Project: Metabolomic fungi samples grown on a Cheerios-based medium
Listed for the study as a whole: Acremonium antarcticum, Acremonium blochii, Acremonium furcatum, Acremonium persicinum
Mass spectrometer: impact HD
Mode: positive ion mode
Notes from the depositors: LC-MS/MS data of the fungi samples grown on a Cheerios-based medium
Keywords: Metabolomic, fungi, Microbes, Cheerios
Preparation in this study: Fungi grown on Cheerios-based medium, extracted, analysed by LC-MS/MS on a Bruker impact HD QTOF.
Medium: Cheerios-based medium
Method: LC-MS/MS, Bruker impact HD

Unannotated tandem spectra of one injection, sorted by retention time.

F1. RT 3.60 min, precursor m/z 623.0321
105.0327,0.55
261.0907,0.24
293.1169,1.00
294.1212,0.23
311.1283,0.79
475.9920,0.16
477.9870,0.25
540.0044,0.69
558.0167,0.22
623.0317,0.84

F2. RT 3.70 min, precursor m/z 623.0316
262.1198,0.12
393.9692,0.12
413.9793,0.10
415.9725,0.10
455.9868,0.11
475.9956,0.19
477.9880,0.36
540.0059,0.82
558.0142,0.24
623.0316,1.00

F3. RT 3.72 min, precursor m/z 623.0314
331.9544,0.10
393.9690,0.17
413.9778,0.09
455.9857,0.15
475.9942,0.15
477.9896,0.33
540.0055,0.91
541.0119,0.09
558.0142,0.21
623.0304,1.00

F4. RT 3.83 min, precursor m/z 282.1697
134.0959,0.15
148.0749,0.15
152.0705,0.22
166.0863,0.16
190.1588,0.57
195.0878,0.26
218.1539,0.40
236.1640,0.79
264.1591,0.85
282.1708,1.00

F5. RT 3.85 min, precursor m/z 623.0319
331.9535,0.08
393.9725,0.19
413.9752,0.12
415.9745,0.09
455.9861,0.14
475.9939,0.15
477.9897,0.23
540.0064,0.75
558.0178,0.26
623.0318,1.00

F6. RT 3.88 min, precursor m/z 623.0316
393.9699,0.19
413.9761,0.13
415.9687,0.10
455.9879,0.12
475.9933,0.12
477.9890,0.31
540.0054,0.78
541.0120,0.09
558.0174,0.30
623.0314,1.00

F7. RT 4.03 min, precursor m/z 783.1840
165.0537,0.33
215.0102,0.21
285.0524,0.21
351.0634,0.10
353.0786,1.00
353.2293,0.07
354.0819,0.18
355.0763,0.30
395.0926,0.12
413.1013,0.09

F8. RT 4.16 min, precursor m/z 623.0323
393.9673,0.17
413.9760,0.10
415.9723,0.13
455.9878,0.13
475.9948,0.22
477.9906,0.31
540.0054,0.92
541.0125,0.14
558.0190,0.32
623.0325,1.00

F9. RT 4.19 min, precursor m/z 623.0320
393.9682,0.10
413.9734,0.10
415.9708,0.14
455.9880,0.17
475.9939,0.12
477.9877,0.26
540.0056,0.87
541.0091,0.13
558.0165,0.28
623.0322,1.00

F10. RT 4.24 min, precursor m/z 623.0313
331.9502,0.10
393.9698,0.21
415.9753,0.11
455.9870,0.16
475.9921,0.17
477.9893,0.33
540.0051,0.84
558.0152,0.26
607.2791,0.17
623.0308,1.00

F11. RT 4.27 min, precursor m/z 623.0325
393.9679,0.16
413.9781,0.09
415.9716,0.10
455.9862,0.10
475.9918,0.18
477.9889,0.36
540.0061,0.72
541.0131,0.08
558.0162,0.26
623.0303,1.00

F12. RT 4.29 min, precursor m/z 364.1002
270.0922,0.24
287.0513,0.18
290.0623,0.74
291.0534,0.15
298.0858,0.17
299.0940,0.16
304.0950,0.19
307.0639,0.22
349.0764,0.67
364.1015,1.00

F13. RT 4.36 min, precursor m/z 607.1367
123.0418,0.12
123.0798,0.07
137.0569,0.05
196.0736,0.05
275.0695,0.08
293.0830,0.10
304.0509,0.54
306.0458,0.15
315.0620,1.00
316.0659,0.21

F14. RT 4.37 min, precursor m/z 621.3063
215.0322,0.15
275.0699,0.35
293.0811,0.60
294.0854,0.15
393.9705,0.23
455.9858,0.15
475.9945,0.24
477.9884,0.38
540.0065,1.00
558.0177,0.34

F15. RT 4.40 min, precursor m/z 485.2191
123.0403,0.10
130.0677,0.09
243.1022,0.34
353.1400,0.10
357.1348,1.00
358.1386,0.28
381.1345,0.11
399.1464,0.54
400.1472,0.18
442.1105,0.22

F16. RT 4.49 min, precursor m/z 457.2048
121.0626,0.23
123.0418,0.37
123.0786,0.19
137.0557,0.33
193.0837,0.25
267.1236,0.20
279.1719,1.00
280.1775,0.22
327.0636,0.18
419.2561,0.36

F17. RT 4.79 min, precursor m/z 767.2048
275.0689,0.08
303.0905,0.06
316.0964,0.65
317.1022,0.16
318.1093,0.09
321.0555,0.07
344.0912,1.00
345.0953,0.19
347.0378,0.07
624.1512,0.07

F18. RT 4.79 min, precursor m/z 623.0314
393.9695,0.18
413.9744,0.07
415.9753,0.13
455.9846,0.16
475.9920,0.15
477.9908,0.31
540.0071,0.84
541.0093,0.07
558.0177,0.31
623.0327,1.00

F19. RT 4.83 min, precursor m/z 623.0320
367.1341,0.10
393.9699,0.15
413.9745,0.12
455.9850,0.15
475.9901,0.15
477.9865,0.26
540.0049,0.68
541.0043,0.11
558.0165,0.23
623.0317,1.00

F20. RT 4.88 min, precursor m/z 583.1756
399.1018,1.00
400.1051,0.31
449.1538,0.62
450.1576,0.18
477.1466,0.43
478.1516,0.18
487.1334,0.20
505.1431,0.54
515.1269,0.19
533.1348,0.17

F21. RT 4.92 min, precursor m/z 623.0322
331.9512,0.08
393.9689,0.12
415.9744,0.12
455.9885,0.16
475.9926,0.16
477.9899,0.28
540.0046,0.84
541.0095,0.11
558.0141,0.28
623.0321,1.00

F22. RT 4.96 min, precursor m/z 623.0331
316.0963,0.22
351.9578,0.10
393.9698,0.16
415.9740,0.12
455.9850,0.11
475.9909,0.16
477.9862,0.27
540.0054,0.78
558.0159,0.39
623.0316,1.00

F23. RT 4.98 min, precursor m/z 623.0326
393.9689,0.15
413.9758,0.08
415.9727,0.07
455.9884,0.13
475.9928,0.17
477.9908,0.26
540.0057,0.75
541.0072,0.10
558.0153,0.26
623.0317,1.00

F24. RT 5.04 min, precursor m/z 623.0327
289.9424,0.07
393.9698,0.14
413.9791,0.12
415.9744,0.12
455.9873,0.15
475.9943,0.18
477.9895,0.27
540.0062,0.76
558.0159,0.27
623.0316,1.00

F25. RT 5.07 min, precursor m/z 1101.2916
105.0328,0.19
145.0277,0.79
275.0704,0.41
433.1074,0.44
434.1109,0.15
505.1426,0.29
523.1524,0.12
533.1389,0.28
551.1494,1.00
552.1519,0.39

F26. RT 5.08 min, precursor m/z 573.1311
105.0333,1.00
106.0369,0.09
123.0409,0.09
123.0793,0.13
137.0564,0.09
161.0605,0.23
181.0824,0.09
189.0538,0.09
195.1005,0.12
389.1182,0.23

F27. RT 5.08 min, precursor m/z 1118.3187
145.0277,0.40
275.0704,0.21
433.1057,0.23
505.1451,0.13
533.1384,0.20
551.1499,1.00
552.1534,0.35
553.1554,0.15
573.1335,0.48
574.1346,0.10

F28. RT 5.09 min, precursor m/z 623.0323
393.9704,0.11
417.1139,0.08
418.1186,0.08
455.9888,0.13
475.9940,0.16
477.9908,0.32
540.0065,0.74
541.0128,0.09
558.0145,0.25
623.0331,1.00

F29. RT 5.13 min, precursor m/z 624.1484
288.1015,0.12
289.1048,0.02
298.0863,0.02
316.0967,1.00
317.0998,0.22
318.1029,0.03
417.1128,0.03
477.9896,0.03
540.0056,0.05
622.0287,0.51

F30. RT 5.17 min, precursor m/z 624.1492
316.0966,0.07
393.9718,0.02
475.9923,0.02
477.9886,0.04
540.0045,0.11
558.0187,0.04
622.0291,1.00

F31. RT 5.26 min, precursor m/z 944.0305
181.0831,0.20
199.1091,0.21
263.1392,1.00
264.1420,0.19
346.1758,0.59
360.1908,0.22
397.2408,0.21
445.2474,0.78
542.3012,0.23
638.3872,0.41

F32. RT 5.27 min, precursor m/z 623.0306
331.9532,0.11
393.9715,0.25
413.9791,0.11
415.9718,0.15
455.9875,0.14
475.9959,0.22
477.9894,0.32
540.0065,0.84
558.0179,0.25
623.0312,1.00

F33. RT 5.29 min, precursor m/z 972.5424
334.1764,1.00
335.1793,0.23
346.1759,0.63
360.1920,0.63
445.2449,0.92
446.2470,0.27
516.2815,0.28
542.2969,0.41
624.3707,0.42
841.4824,0.28

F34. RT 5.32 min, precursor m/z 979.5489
334.1761,1.00
335.1792,0.19
346.1765,0.50
360.1917,0.43
445.2447,0.92
446.2472,0.24
516.2814,0.23
542.2974,0.42
638.3872,0.40
841.4814,0.20

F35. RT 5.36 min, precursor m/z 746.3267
123.0422,0.18
137.0564,0.12
255.1199,0.12
532.1566,0.15
674.2700,1.00
675.2717,0.25
676.2828,0.13
692.2770,0.73
693.2877,0.35
746.3286,0.38

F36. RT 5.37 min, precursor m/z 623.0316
393.9712,0.17
413.9795,0.13
415.9725,0.13
455.9848,0.14
475.9967,0.16
477.9873,0.38
540.0045,0.92
541.0111,0.10
558.0169,0.34
623.0327,1.00

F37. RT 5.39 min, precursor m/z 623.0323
123.0408,0.09
393.9680,0.13
415.9719,0.11
455.9861,0.17
475.9929,0.16
477.9893,0.27
540.0063,0.72
541.0035,0.09
558.0184,0.28
623.0322,1.00

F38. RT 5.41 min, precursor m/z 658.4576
84.0798,0.16
123.0795,0.07
310.3099,0.20
320.1287,0.34
321.1291,0.09
329.1561,0.06
339.3371,1.00
340.3395,0.27
353.3565,0.12
658.4571,0.22

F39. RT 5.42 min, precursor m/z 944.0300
97.0657,0.19
121.0998,0.15
123.0406,0.13
277.1543,1.00
278.1589,0.15
346.1747,0.41
360.1913,0.20
397.2474,0.17
445.2472,0.51
624.3708,0.23

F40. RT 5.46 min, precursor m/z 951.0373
277.1544,1.00
346.1751,0.40
347.1779,0.13
360.1929,0.17
445.2443,0.54
446.2467,0.14
539.3188,0.15
542.2964,0.14
638.3860,0.30
841.4875,0.14

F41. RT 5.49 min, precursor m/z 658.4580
296.2950,1.00
297.2980,0.24
320.1297,0.05
339.3375,0.16
346.1424,0.29
347.1506,0.07
365.3535,0.59
366.3566,0.16
367.3673,0.12
658.4576,0.19

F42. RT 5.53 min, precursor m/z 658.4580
123.0404,0.15
255.1217,0.17
296.2948,1.00
297.2986,0.33
320.1319,0.13
329.1555,0.13
339.3381,0.45
365.3542,0.55
366.3512,0.15
658.4576,0.30

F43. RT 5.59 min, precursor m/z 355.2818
97.0646,0.05
109.1005,0.05
121.1021,0.05
123.0805,0.05
165.0516,0.06
209.0783,0.06
223.0973,0.05
327.1584,0.08
353.1573,0.06
355.2798,1.00

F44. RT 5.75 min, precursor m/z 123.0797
106.0643,1.00
107.0712,0.79
120.0790,0.51
121.0892,0.89

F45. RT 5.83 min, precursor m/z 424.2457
95.0872,0.09
109.1018,0.18
121.1026,0.09
123.0415,0.14
135.1154,0.12
137.0556,0.12
159.1176,0.11
209.0751,0.10
237.1118,0.14
424.2459,1.00

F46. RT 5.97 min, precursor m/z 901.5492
472.2642,0.13
739.4299,0.10
811.4852,0.30
812.4873,0.15
813.4925,0.05
829.4902,0.12
830.4965,0.09
883.5417,1.00
884.5482,0.61
885.5476,0.14

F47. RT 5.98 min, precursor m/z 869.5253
458.2478,0.09
472.2648,0.12
526.3102,0.04
725.4089,0.09
797.4674,0.31
798.4714,0.18
799.4795,0.07
815.4750,0.06
851.5194,0.03
869.5245,1.00

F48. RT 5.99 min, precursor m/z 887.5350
398.2666,0.04
458.2479,0.08
472.2634,0.08
797.4676,0.24
798.4724,0.10
815.4792,0.05
869.5246,1.00
870.5287,0.55
871.5336,0.15
887.5357,0.06

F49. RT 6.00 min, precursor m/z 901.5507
472.2633,0.20
739.4258,0.08
740.4268,0.06
811.4849,0.31
812.4872,0.17
829.4926,0.16
830.4974,0.09
883.5411,1.00
884.5452,0.65
885.5451,0.19

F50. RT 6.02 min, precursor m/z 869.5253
123.0398,0.04
458.2492,0.08
472.2655,0.10
725.4116,0.08
726.4086,0.05
797.4667,0.31
798.4734,0.15
799.4778,0.09
815.4729,0.06
869.5237,1.00

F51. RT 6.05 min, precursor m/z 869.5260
123.0409,0.09
209.0785,0.06
458.2478,0.12
472.2645,0.12
725.4103,0.09
797.4675,0.29
798.4699,0.16
799.4816,0.07
815.4785,0.08
869.5251,1.00

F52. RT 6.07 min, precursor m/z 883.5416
472.2636,0.17
473.2667,0.05
526.3099,0.07
739.4233,0.07
740.4297,0.03
811.4840,0.28
812.4871,0.16
813.4932,0.05
829.4946,0.05
883.5419,1.00

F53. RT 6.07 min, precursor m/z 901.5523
472.2635,0.11
526.3108,0.04
739.4233,0.04
811.4833,0.19
812.4884,0.10
813.4924,0.04
829.4935,0.04
883.5413,1.00
884.5449,0.56
885.5488,0.16

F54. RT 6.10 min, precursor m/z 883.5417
472.2641,0.19
473.2674,0.06
526.3116,0.08
739.4249,0.08
740.4261,0.04
811.4838,0.31
812.4878,0.17
813.4935,0.06
829.4950,0.06
883.5421,1.00

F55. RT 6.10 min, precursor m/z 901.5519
472.2640,0.12
473.2659,0.04
811.4850,0.20
812.4871,0.12
813.4929,0.04
829.4951,0.04
883.5417,1.00
884.5451,0.57
885.5480,0.17
901.5522,0.04

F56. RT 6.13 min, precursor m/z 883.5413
472.2642,0.21
473.2659,0.05
526.3113,0.07
739.4232,0.08
740.4280,0.04
811.4829,0.33
812.4863,0.17
813.4919,0.07
829.4933,0.05
883.5408,1.00

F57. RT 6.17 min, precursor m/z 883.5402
236.0890,0.05
408.2498,0.07
434.2654,0.22
435.2680,0.06
452.2765,1.00
453.2796,0.34
472.2629,0.11
811.4834,0.16
812.4860,0.10
883.5397,0.54

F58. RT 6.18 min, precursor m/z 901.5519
412.2820,0.08
472.2627,0.15
474.2593,0.08
811.4836,0.22
812.4897,0.11
829.4915,0.07
883.5406,1.00
884.5444,0.61
885.5483,0.17
901.5486,0.06

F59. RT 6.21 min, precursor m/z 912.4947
412.1556,0.21
484.2124,0.32
501.2181,0.49
502.2224,0.64
679.3013,0.32
697.3110,0.21
841.4456,0.75
842.4479,0.38
869.4738,0.37
912.4963,1.00

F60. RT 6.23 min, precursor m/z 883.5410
472.2638,0.21
473.2658,0.06
526.3112,0.07
739.4214,0.08
740.4278,0.05
811.4843,0.29
812.4873,0.17
813.4933,0.06
829.4937,0.06
883.5413,1.00
